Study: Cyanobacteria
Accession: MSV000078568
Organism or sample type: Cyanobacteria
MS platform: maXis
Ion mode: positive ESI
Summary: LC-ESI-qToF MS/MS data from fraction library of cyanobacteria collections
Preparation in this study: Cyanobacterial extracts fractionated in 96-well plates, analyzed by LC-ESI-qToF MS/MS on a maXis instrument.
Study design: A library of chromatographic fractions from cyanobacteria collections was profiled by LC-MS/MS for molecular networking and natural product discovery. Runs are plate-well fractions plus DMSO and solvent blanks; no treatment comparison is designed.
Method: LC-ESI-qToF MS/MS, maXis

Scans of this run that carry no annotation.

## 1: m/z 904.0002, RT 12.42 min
- MAJOR: 159.0372; 227.0583; 363.1013; 431.1207; 499.1394; 567.1664; 703.2048; 771.2225; 885.9677; 903.9932

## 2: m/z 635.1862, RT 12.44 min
- MAJOR: 159.0393; 227.0595; 363.1016; 431.1225; 432.1260; 499.1401; 567.1660; 631.8858
- MINOR: 295.0792; 632.8843

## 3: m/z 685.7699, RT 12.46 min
- MAJOR: 227.0048; 363.0073; 499.0183; 567.0312; 665.6169; 683.5983

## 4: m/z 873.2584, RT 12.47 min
- MAJOR: 159.0034; 227.0048; 295.0123; 363.0194; 363.0509; 431.0206; 499.0227; 567.0229; 635.0266; 703.0336

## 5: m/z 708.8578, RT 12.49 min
- MAJOR: 439.1978; 495.2636; 496.2683; 551.3274; 552.3288; 607.3905; 608.3885; 663.4526; 664.4539; 665.4596

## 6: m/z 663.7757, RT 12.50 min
- MAJOR: 158.9603; 226.9503; 362.9246; 430.9146; 439.2003; 440.2082; 495.2633; 496.2668; 498.9045; 607.3918

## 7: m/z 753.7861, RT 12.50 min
- MAJOR: 226.9503; 685.4319; 686.4380; 687.4423; 709.3746; 710.3881
- MINOR: 158.9608; 498.9155; 711.3778; 712.3934

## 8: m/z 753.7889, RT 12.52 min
- MAJOR: 227.0575; 295.0792; 419.4666; 685.7686; 686.7735; 687.7859; 709.7261; 710.7307; 711.7293; 753.7921
